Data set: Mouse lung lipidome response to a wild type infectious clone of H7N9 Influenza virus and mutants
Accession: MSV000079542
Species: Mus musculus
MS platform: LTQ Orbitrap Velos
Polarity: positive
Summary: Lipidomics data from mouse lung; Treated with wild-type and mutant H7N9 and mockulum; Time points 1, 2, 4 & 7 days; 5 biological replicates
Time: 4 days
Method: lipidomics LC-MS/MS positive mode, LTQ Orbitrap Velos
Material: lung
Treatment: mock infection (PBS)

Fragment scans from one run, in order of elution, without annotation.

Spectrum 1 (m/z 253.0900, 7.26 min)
- 107.067[6%]
- 121.140[4%]
- 149.085[3%]
- 169.115[13%]
- 179.081[5%]
- 193.074[17%]
- 195.043[21%]
- 197.122[11%]
- 207.242[21%]
- 209.099[4%]
- 210.915[42%]
- 211.880[5%]
- 217.137[21%]
- 221.163[9%]
- 225.140[3%]
- 235.157[100%]

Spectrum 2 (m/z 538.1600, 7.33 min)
- 149.045[100%]
- 150.044[13%]
- 151.041[24%]
- 167.055[15%]
- 223.069[13%]
- 223.076[12%]
- 281.051[66%]
- 282.051[27%]
- 283.048[73%]
- 299.062[89%]
- 300.062[39%]
- 301.059[87%]
- 343.016[13%]
- 344.975[11%]
- 346.973[33%]
- 361.026[19%]
- 415.037[11%]
- 417.035[86%]

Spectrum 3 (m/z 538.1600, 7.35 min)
- 281.007[10%]
- 281.955[4%]
- 282.994[9%]
- 493.279[7%]
- 505.082[38%]
- 519.671[4%]
- 520.489[8%]
- 521.104[100%]

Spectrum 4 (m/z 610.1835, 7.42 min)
- 149.045[20%]
- 167.056[5%]
- 221.084[30%]
- 239.095[14%]
- 266.999[6%]
- 281.051[19%]
- 285.010[38%]
- 299.062[20%]
- 344.977[7%]
- 355.070[100%]
- 400.985[14%]
- 415.037[9%]
- 418.996[7%]
- 425.326[3%]

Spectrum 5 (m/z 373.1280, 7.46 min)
- 187.175[19%]
- 217.064[21%]
- 245.157[16%]
- 251.212[14%]
- 260.244[13%]
- 263.181[20%]
- 275.116[14%]
- 283.298[28%]
- 310.262[59%]
- 313.203[18%]
- 315.294[15%]
- 327.222[22%]
- 328.173[85%]
- 328.994[16%]
- 331.261[20%]
- 354.337[15%]
- 355.229[100%]
- 356.960[69%]

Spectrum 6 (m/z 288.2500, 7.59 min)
- 106.086[100%]
- 177.067[3%]
- 178.071[12%]
- 227.201[32%]
- 270.243[5%]
- 288.253[52%]

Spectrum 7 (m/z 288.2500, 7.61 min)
- 106.068[100%]
- 227.148[24%]
- 243.174[6%]
- 270.178[15%]
- 271.106[9%]

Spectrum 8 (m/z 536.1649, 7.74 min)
- 147.066[5%]
- 149.045[60%]
- 167.055[12%]
- 221.084[12%]
- 223.063[9%]
- 225.043[4%]
- 239.095[6%]
- 281.051[76%]
- 299.062[100%]
- 326.965[6%]
- 341.018[10%]
- 344.976[25%]
- 355.069[4%]
- 359.029[17%]
- 415.037[41%]

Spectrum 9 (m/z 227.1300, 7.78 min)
- 95.021[6%]
- 109.060[3%]
- 110.983[3%]
- 113.088[3%]
- 151.045[5%]
- 155.027[100%]
- 159.180[3%]
- 167.119[7%]
- 169.138[12%]
- 171.131[4%]
- 181.189[10%]
- 185.095[4%]
- 191.169[43%]
- 209.131[73%]
- 209.944[5%]

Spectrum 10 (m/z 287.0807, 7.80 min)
- 124.941[3%]
- 167.140[4%]
- 177.017[100%]
- 191.107[3%]
- 194.992[4%]
- 205.009[5%]
- 214.021[4%]
- 227.036[13%]
- 228.052[7%]
- 229.092[3%]
- 231.142[4%]
- 242.068[13%]
- 244.227[8%]
- 245.820[18%]
- 268.200[4%]
- 269.077[39%]
- 270.218[25%]

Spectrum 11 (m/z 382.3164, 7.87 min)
- 103.019[100%]
- 175.117[57%]
- 222.086[4%]
- 262.889[3%]
- 319.171[8%]
- 337.118[31%]
- 338.223[5%]
- 346.169[3%]
- 364.213[26%]
- 365.229[14%]

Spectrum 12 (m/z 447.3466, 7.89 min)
- 141.100[71%]
- 289.112[98%]
- 307.126[32%]
- 311.241[9%]
- 344.173[4%]
- 384.269[12%]
- 386.970[8%]
- 389.422[8%]
- 391.125[100%]
- 392.218[7%]
- 402.460[8%]
- 412.750[3%]
- 429.200[21%]
- 430.227[17%]
- 431.105[59%]

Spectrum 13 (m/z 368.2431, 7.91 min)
- 164.107[9%]
- 166.158[7%]
- 179.181[6%]
- 183.186[72%]
- 184.188[18%]
- 239.043[5%]
- 268.330[6%]
- 293.890[6%]
- 321.141[7%]
- 349.322[100%]
- 350.325[62%]

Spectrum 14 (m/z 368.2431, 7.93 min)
- 113.044[5%]
- 124.037[6%]
- 175.157[10%]
- 200.112[10%]
- 220.130[6%]
- 236.070[7%]
- 263.238[8%]
- 290.131[5%]
- 305.195[21%]
- 308.126[15%]
- 310.110[16%]
- 323.224[79%]
- 327.051[36%]
- 332.349[11%]
- 333.245[17%]
- 349.380[60%]
- 350.275[100%]
- 351.270[55%]

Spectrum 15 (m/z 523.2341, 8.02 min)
- 127.080[12%]
- 363.330[10%]
- 438.044[11%]
- 447.371[10%]
- 450.995[15%]
- 459.703[14%]
- 460.493[25%]
- 463.207[37%]
- 465.220[50%]
- 466.186[16%]
- 478.585[27%]
- 481.666[10%]
- 488.267[17%]
- 491.010[12%]
- 504.193[27%]
- 505.364[100%]
- 506.321[24%]
- 514.915[10%]

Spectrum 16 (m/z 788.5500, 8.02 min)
- 109.101[4%]
- 184.073[14%]
- 265.254[4%]
- 341.307[3%]
- 350.267[3%]
- 603.534[100%]

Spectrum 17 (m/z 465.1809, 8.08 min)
- 258.957[3%]
- 331.104[5%]
- 387.168[62%]
- 409.094[36%]
- 433.137[100%]
- 448.222[4%]

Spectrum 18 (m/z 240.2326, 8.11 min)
- 134.015[8%]
- 140.972[8%]
- 163.098[6%]
- 163.931[7%]
- 180.064[8%]
- 182.111[6%]
- 183.142[4%]
- 194.212[12%]
- 195.122[100%]
- 198.142[6%]
- 198.916[20%]
- 199.876[10%]
- 206.224[5%]
- 212.144[12%]
- 222.190[59%]
- 223.163[33%]
- 225.141[6%]
- 233.174[4%]

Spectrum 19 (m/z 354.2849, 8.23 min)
- 103.038[100%]
- 175.058[72%]
- 309.248[7%]
- 336.310[7%]
- 337.211[34%]

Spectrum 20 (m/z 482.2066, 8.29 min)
- 341.416[8%]
- 382.290[7%]
- 401.191[13%]
- 403.369[10%]
- 408.261[13%]
- 419.276[50%]
- 420.171[7%]
- 422.505[13%]
- 424.424[9%]
- 425.221[9%]
- 426.121[14%]
- 437.271[45%]
- 438.498[13%]
- 440.806[7%]
- 446.495[18%]
- 447.307[7%]
- 464.216[84%]
- 465.309[100%]

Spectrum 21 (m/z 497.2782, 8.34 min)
- 111.064[53%]
- 196.909[7%]
- 401.154[20%]
- 411.268[7%]
- 419.178[100%]
- 420.149[10%]
- 434.254[8%]
- 437.269[10%]
- 438.778[18%]
- 440.480[18%]
- 441.219[48%]
- 447.077[9%]
- 452.183[40%]
- 453.063[9%]
- 461.191[8%]
- 465.158[73%]
- 479.203[70%]
- 480.130[12%]

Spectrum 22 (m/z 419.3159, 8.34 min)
- 111.092[3%]
- 128.977[4%]
- 149.023[23%]
- 186.902[3%]
- 189.031[20%]
- 245.093[100%]
- 301.157[18%]
- 351.207[4%]

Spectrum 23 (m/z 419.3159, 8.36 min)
- 85.107[14%]
- 127.026[48%]
- 148.917[12%]
- 245.120[20%]
- 265.304[5%]
- 274.280[9%]
- 275.213[100%]
- 279.074[4%]
- 293.197[50%]
- 301.117[71%]
- 355.329[4%]
- 356.268[13%]
- 363.243[9%]
- 373.303[5%]
- 374.346[20%]
- 378.801[4%]
- 401.245[32%]
- 402.211[8%]

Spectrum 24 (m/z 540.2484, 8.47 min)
- 127.016[3%]
- 179.047[4%]
- 181.026[8%]
- 195.042[7%]
- 209.057[3%]
- 283.109[7%]
- 313.120[21%]
- 369.183[49%]
- 439.128[72%]
- 495.190[100%]

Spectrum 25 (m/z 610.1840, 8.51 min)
- 115.123[9%]
- 149.045[51%]
- 167.055[9%]
- 221.084[54%]
- 225.042[7%]
- 239.095[24%]
- 266.999[17%]
- 268.978[5%]
- 281.051[37%]
- 285.010[100%]
- 299.062[42%]
- 326.965[4%]
- 344.976[18%]
- 355.070[92%]
- 400.985[31%]
- 415.037[5%]
- 418.995[17%]

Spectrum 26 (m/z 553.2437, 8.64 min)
- 169.023[3%]
- 291.212[3%]
- 311.180[3%]
- 338.277[3%]
- 431.249[4%]
- 455.405[4%]
- 459.700[4%]
- 465.084[20%]
- 466.131[6%]
- 477.258[4%]
- 490.383[7%]
- 493.404[5%]
- 495.142[100%]
- 496.094[7%]
- 497.255[7%]
- 508.008[10%]
- 535.255[33%]

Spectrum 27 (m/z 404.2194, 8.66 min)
- 113.130[6%]
- 123.042[10%]
- 181.070[6%]
- 183.063[9%]
- 305.198[5%]
- 307.299[5%]
- 313.185[7%]
- 323.204[11%]
- 325.142[10%]
- 341.152[100%]
- 344.222[9%]
- 346.169[12%]
- 359.051[67%]
- 360.237[6%]
- 372.236[11%]
- 386.249[38%]
- 387.287[22%]
- 404.223[7%]

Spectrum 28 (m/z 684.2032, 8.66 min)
- 123.081[4%]
- 149.045[52%]
- 167.056[10%]
- 221.084[44%]
- 223.064[5%]
- 225.043[46%]
- 239.095[16%]
- 266.999[7%]
- 281.051[16%]
- 285.009[35%]
- 299.062[17%]
- 324.985[11%]
- 341.018[65%]
- 342.995[5%]
- 355.070[34%]
- 359.028[100%]
- 400.986[12%]
- 418.995[7%]

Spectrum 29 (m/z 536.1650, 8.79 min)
- 147.066[6%]
- 149.045[62%]
- 167.055[13%]
- 184.073[4%]
- 221.084[12%]
- 223.064[10%]
- 225.043[5%]
- 239.095[6%]
- 281.051[79%]
- 299.062[100%]
- 326.966[8%]
- 341.018[10%]
- 344.976[27%]
- 359.029[13%]
- 415.037[42%]

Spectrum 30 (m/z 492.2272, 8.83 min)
- 169.077[5%]
- 183.119[4%]
- 325.180[3%]
- 362.135[7%]
- 383.245[4%]
- 395.292[4%]
- 411.092[3%]
- 418.278[4%]
- 429.271[12%]
- 432.350[5%]
- 433.440[6%]
- 447.295[100%]
- 448.244[3%]
- 474.316[25%]
- 475.343[3%]

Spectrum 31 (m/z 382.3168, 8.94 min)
- 103.061[100%]
- 175.022[64%]
- 277.181[3%]
- 301.277[4%]
- 319.324[4%]
- 337.193[30%]
- 338.010[3%]
- 347.276[4%]
- 364.190[28%]
- 365.200[8%]

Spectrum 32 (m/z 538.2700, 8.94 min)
- 149.045[77%]
- 151.041[25%]
- 167.055[15%]
- 221.085[13%]
- 223.073[11%]
- 281.051[68%]
- 282.052[32%]
- 283.048[86%]
- 299.061[81%]
- 300.062[33%]
- 301.059[92%]
- 343.015[16%]
- 346.974[18%]
- 361.027[19%]
- 416.038[18%]
- 417.035[100%]
- 493.213[10%]
- 505.107[16%]

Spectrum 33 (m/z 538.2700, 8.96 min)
- 281.064[8%]
- 282.046[3%]
- 283.032[8%]
- 465.256[6%]
- 475.389[3%]
- 493.315[6%]
- 505.080[35%]
- 520.340[11%]
- 521.166[100%]

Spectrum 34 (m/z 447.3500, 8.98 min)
- 99.073[14%]
- 141.116[63%]
- 149.011[8%]
- 273.238[9%]
- 287.296[3%]
- 289.082[100%]
- 307.151[29%]
- 384.236[4%]
- 387.402[8%]
- 391.108[12%]
- 402.376[5%]
- 429.246[16%]
- 430.156[6%]
- 431.060[76%]

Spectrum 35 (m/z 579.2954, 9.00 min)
- 326.282[27%]
- 449.142[76%]
- 450.117[100%]
- 464.373[28%]
- 465.218[60%]
- 481.395[58%]
- 515.379[25%]
- 516.503[38%]
- 519.278[31%]
- 521.426[67%]
- 523.326[64%]
- 534.211[47%]
- 535.110[34%]
- 543.742[51%]
- 547.201[38%]
- 561.356[88%]
- 562.454[75%]
- 571.365[29%]

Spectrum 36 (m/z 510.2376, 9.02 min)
- 331.131[47%]
- 369.183[8%]
- 377.092[21%]
- 387.194[75%]
- 409.118[19%]
- 433.154[100%]
- 465.180[71%]

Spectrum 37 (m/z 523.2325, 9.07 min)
- 295.165[14%]
- 302.125[10%]
- 385.319[25%]
- 435.085[14%]
- 447.355[23%]
- 448.657[11%]
- 460.333[21%]
- 462.154[11%]
- 463.311[12%]
- 465.101[100%]
- 472.478[12%]
- 478.420[37%]
- 487.149[22%]
- 504.516[38%]
- 505.369[89%]
- 506.348[23%]
- 513.887[11%]
- 515.364[11%]

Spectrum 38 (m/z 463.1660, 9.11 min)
- 113.000[3%]
- 147.117[23%]
- 151.016[3%]
- 161.132[3%]
- 163.015[4%]
- 165.031[7%]
- 177.031[13%]
- 239.047[8%]
- 275.008[98%]
- 351.039[100%]
- 407.102[93%]
- 463.164[14%]

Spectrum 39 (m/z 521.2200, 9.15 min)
- 184.102[9%]
- 293.046[12%]
- 357.126[11%]
- 422.062[18%]
- 423.182[11%]
- 445.060[9%]
- 445.918[9%]
- 458.235[20%]
- 463.100[10%]
- 465.172[18%]
- 475.951[27%]
- 479.101[12%]
- 485.047[20%]
- 502.534[33%]
- 503.335[100%]
- 504.341[18%]
- 505.228[23%]
- 513.214[20%]

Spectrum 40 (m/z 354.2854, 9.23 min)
- 103.062[100%]
- 175.048[68%]
- 309.242[5%]
- 336.330[9%]
- 337.244[30%]

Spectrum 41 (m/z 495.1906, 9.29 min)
- 127.016[11%]
- 179.047[11%]
- 181.026[32%]
- 195.042[13%]
- 209.057[8%]
- 227.046[5%]
- 255.170[6%]
- 283.109[18%]
- 313.120[54%]
- 369.183[93%]
- 383.065[6%]
- 439.128[100%]
- 495.190[71%]

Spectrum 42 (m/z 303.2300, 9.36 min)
- 161.191[3%]
- 169.019[4%]
- 175.138[3%]
- 183.183[3%]
- 187.204[6%]
- 201.092[13%]
- 205.069[5%]
- 211.182[4%]
- 215.129[4%]
- 219.118[4%]
- 233.083[6%]
- 243.164[8%]
- 247.209[7%]
- 257.117[13%]
- 258.149[4%]
- 261.986[7%]
- 267.211[28%]
- 285.185[100%]

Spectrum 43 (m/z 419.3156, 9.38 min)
- 71.062[5%]
- 127.068[38%]
- 149.013[9%]
- 265.286[10%]
- 275.087[100%]
- 293.271[28%]
- 361.414[5%]
- 373.224[3%]
- 374.281[11%]
- 401.183[20%]
- 402.218[9%]

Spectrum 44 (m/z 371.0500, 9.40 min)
- 116.968[15%]
- 159.015[3%]
- 195.036[100%]
- 268.950[9%]
- 310.997[10%]
- 329.007[10%]
- 353.043[4%]
- 371.054[5%]

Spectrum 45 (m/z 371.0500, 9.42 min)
- 111.037[5%]
- 128.985[28%]
- 147.022[26%]
- 195.046[13%]
- 241.142[42%]
- 259.122[100%]
- 268.149[13%]
- 295.047[11%]
- 311.078[7%]
- 315.141[18%]
- 325.138[7%]
- 326.175[9%]
- 328.967[62%]
- 330.034[3%]
- 352.391[3%]
- 353.221[33%]
- 354.224[4%]
- 355.017[35%]

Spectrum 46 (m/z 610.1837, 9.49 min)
- 149.045[20%]
- 167.055[3%]
- 221.084[33%]
- 225.043[4%]
- 239.095[13%]
- 266.999[6%]
- 281.051[18%]
- 285.010[38%]
- 299.062[23%]
- 344.976[6%]
- 355.070[100%]
- 400.985[13%]
- 415.037[8%]
- 418.995[7%]
- 425.329[3%]
- 481.174[5%]

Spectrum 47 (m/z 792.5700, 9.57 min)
- 605.604[13%]
- 606.552[15%]
- 607.582[100%]
- 651.653[7%]
- 774.588[4%]

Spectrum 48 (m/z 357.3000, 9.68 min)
- 71.027[9%]
- 115.059[64%]
- 133.055[43%]
- 215.235[6%]
- 221.262[11%]
- 227.211[13%]
- 241.253[6%]
- 242.181[6%]
- 245.121[100%]
- 257.235[6%]
- 283.229[11%]
- 287.248[6%]
- 294.217[8%]
- 297.092[14%]
- 301.173[10%]
- 312.126[34%]
- 339.266[69%]
- 340.256[14%]

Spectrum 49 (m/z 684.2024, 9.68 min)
- 149.045[52%]
- 167.055[11%]
- 221.084[40%]
- 223.065[7%]
- 225.043[38%]
- 239.095[15%]
- 267.000[6%]
- 281.051[17%]
- 285.010[36%]
- 299.062[20%]
- 324.987[10%]
- 341.018[64%]
- 355.070[26%]
- 359.029[100%]
- 400.983[11%]
- 418.997[8%]
- 429.090[5%]
- 651.040[3%]

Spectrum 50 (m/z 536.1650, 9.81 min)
- 147.065[4%]
- 149.045[59%]
- 167.056[14%]
- 221.084[13%]
- 223.064[10%]
- 225.043[5%]
- 239.095[6%]
- 281.051[81%]
- 299.062[100%]
- 326.966[8%]
- 341.018[11%]
- 344.977[24%]
- 359.029[15%]
- 415.037[38%]

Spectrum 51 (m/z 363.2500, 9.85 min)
- 148.991[23%]
- 195.144[5%]
- 247.089[100%]
- 264.999[14%]
- 280.960[4%]
- 300.174[4%]
- 318.177[7%]
- 327.224[5%]
- 345.205[37%]
- 346.281[6%]

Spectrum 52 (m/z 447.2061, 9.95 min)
- 85.073[3%]
- 141.056[16%]
- 273.262[5%]
- 289.132[17%]
- 307.223[6%]
- 311.299[6%]
- 335.067[4%]
- 353.181[71%]
- 391.142[100%]
- 392.245[4%]
- 402.113[3%]
- 429.318[6%]
- 431.086[19%]

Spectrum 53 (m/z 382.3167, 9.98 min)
- 103.028[100%]
- 175.029[50%]
- 319.171[4%]
- 322.219[3%]
- 323.361[5%]
- 337.059[28%]
- 340.166[4%]
- 346.292[5%]
- 347.283[4%]
- 364.344[26%]
- 365.310[17%]

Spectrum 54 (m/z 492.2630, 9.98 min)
- 165.031[13%]
- 241.062[4%]
- 297.125[9%]
- 353.188[54%]
- 391.143[26%]
- 447.206[100%]

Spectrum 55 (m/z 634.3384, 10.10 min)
- 141.080[4%]
- 465.259[6%]
- 494.287[4%]
- 506.165[21%]
- 520.258[56%]
- 521.424[4%]
- 532.264[10%]
- 551.266[24%]
- 553.401[4%]
- 563.268[5%]
- 565.287[100%]
- 566.282[12%]
- 571.387[5%]
- 589.240[4%]
- 616.244[7%]
- 617.355[22%]
- 618.286[5%]
- 626.067[4%]

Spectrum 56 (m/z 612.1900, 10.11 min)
- 149.045[26%]
- 221.084[30%]
- 222.083[8%]
- 223.079[12%]
- 239.095[17%]
- 281.052[11%]
- 282.050[9%]
- 283.048[11%]
- 285.010[23%]
- 286.010[11%]
- 287.007[30%]
- 299.063[15%]
- 300.062[9%]
- 301.060[15%]
- 355.070[65%]
- 356.070[35%]
- 357.067[100%]
- 402.982[14%]

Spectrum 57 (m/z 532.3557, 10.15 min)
- 319.109[4%]
- 375.172[100%]
- 431.234[77%]
- 487.297[25%]
- 532.355[4%]

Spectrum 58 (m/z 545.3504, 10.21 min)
- 224.279[17%]
- 267.140[16%]
- 342.359[14%]
- 377.340[12%]
- 448.376[16%]
- 457.114[13%]
- 464.460[20%]
- 469.236[17%]
- 479.916[11%]
- 482.461[74%]
- 484.412[13%]
- 487.303[12%]
- 489.202[19%]
- 490.863[12%]
- 500.273[63%]
- 501.229[18%]
- 527.299[100%]
- 528.393[26%]

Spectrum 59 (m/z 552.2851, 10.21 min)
- 331.131[6%]
- 387.194[18%]
- 395.102[25%]
- 433.154[13%]
- 451.165[100%]

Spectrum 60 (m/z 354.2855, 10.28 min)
- 103.050[100%]
- 175.069[67%]
- 267.077[3%]
- 309.305[9%]
- 336.320[11%]
- 337.217[37%]

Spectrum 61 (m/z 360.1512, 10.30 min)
- 109.125[4%]
- 123.044[7%]
- 157.047[4%]
- 191.140[5%]
- 223.055[4%]
- 241.957[4%]
- 246.246[4%]
- 257.149[5%]
- 279.178[12%]
- 297.123[40%]
- 300.008[12%]
- 302.374[6%]
- 315.009[100%]
- 316.053[5%]
- 324.244[7%]
- 340.257[4%]
- 342.166[29%]
- 343.285[38%]

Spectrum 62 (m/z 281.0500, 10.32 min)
- 95.129[6%]
- 137.108[6%]
- 151.052[9%]
- 167.182[5%]
- 183.155[5%]
- 206.017[6%]
- 207.084[9%]
- 209.105[6%]
- 210.201[5%]
- 217.153[6%]
- 221.084[15%]
- 223.177[8%]
- 235.187[11%]
- 237.117[5%]
- 239.172[8%]
- 245.302[24%]
- 263.189[100%]
- 264.074[6%]

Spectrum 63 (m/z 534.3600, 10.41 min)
- 375.172[10%]
- 376.176[42%]
- 377.178[54%]
- 431.233[4%]
- 432.238[42%]
- 433.241[100%]
- 488.302[10%]
- 489.304[69%]
- 534.363[24%]

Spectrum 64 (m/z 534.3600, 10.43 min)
- 432.227[8%]
- 433.237[17%]
- 488.363[19%]
- 489.306[100%]

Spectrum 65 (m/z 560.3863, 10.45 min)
- 151.057[9%]
- 173.176[8%]
- 281.270[8%]
- 329.366[10%]
- 403.334[18%]
- 422.331[9%]
- 443.509[18%]
- 457.274[9%]
- 461.299[28%]
- 479.363[26%]
- 487.336[8%]
- 497.416[60%]
- 500.341[16%]
- 514.813[14%]
- 515.469[100%]
- 542.438[64%]
- 543.403[38%]
- 560.381[27%]

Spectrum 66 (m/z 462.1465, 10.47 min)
- 353.216[5%]
- 365.208[3%]
- 399.169[9%]
- 402.207[3%]
- 405.111[8%]
- 406.239[5%]
- 417.189[15%]
- 444.408[13%]
- 445.107[100%]

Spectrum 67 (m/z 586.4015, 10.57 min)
- 217.075[5%]
- 349.334[5%]
- 351.381[5%]
- 375.332[6%]
- 401.346[6%]
- 431.357[9%]
- 461.408[5%]
- 487.342[100%]
- 505.443[19%]
- 523.242[27%]
- 526.320[24%]
- 528.230[6%]
- 530.258[10%]
- 540.396[6%]
- 541.337[32%]
- 545.315[12%]
- 568.233[24%]
- 569.527[23%]

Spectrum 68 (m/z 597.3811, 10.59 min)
- 310.160[22%]
- 407.433[21%]
- 463.516[14%]
- 476.062[28%]
- 499.139[34%]
- 506.813[17%]
- 515.416[14%]
- 521.206[18%]
- 534.396[37%]
- 539.570[42%]
- 540.267[13%]
- 541.280[82%]
- 552.212[59%]
- 553.027[24%]
- 575.509[24%]
- 579.375[100%]
- 580.357[55%]
- 588.544[20%]

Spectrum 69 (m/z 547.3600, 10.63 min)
- 91.982[16%]
- 106.050[21%]
- 114.109[17%]
- 156.919[22%]
- 203.142[39%]
- 218.164[38%]
- 262.205[20%]
- 315.246[17%]
- 375.156[44%]
- 405.316[100%]
- 432.234[48%]
- 488.308[21%]
- 502.288[41%]

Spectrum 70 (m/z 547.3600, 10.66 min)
- 362.242[17%]
- 362.881[3%]
- 371.333[3%]
- 405.350[5%]
- 422.417[5%]
- 442.231[3%]
- 484.405[4%]
- 487.375[17%]
- 488.369[12%]
- 489.334[8%]
- 491.323[5%]
- 501.423[6%]
- 502.269[100%]
- 515.254[9%]
- 529.299[27%]
- 530.383[4%]
- 538.409[12%]

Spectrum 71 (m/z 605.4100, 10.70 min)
- 265.243[5%]
- 546.448[15%]
- 547.389[100%]

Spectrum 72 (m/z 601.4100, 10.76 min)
- 240.176[9%]
- 265.246[8%]
- 314.348[10%]
- 383.185[9%]
- 405.392[15%]
- 488.364[19%]
- 503.733[15%]
- 509.184[25%]
- 510.548[10%]
- 528.073[10%]
- 538.365[11%]
- 541.284[8%]
- 543.212[16%]
- 545.228[31%]
- 556.598[24%]
- 565.928[9%]
- 583.352[57%]
- 584.492[100%]

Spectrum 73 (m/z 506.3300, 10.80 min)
- 353.188[8%]
- 375.170[5%]
- 376.176[20%]
- 377.179[32%]
- 432.238[14%]
- 433.240[51%]
- 461.221[100%]
- 489.304[26%]

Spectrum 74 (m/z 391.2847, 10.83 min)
- 71.099[13%]
- 113.071[29%]
- 148.934[100%]
- 167.012[19%]
- 261.058[24%]
- 279.102[96%]
- 335.100[17%]
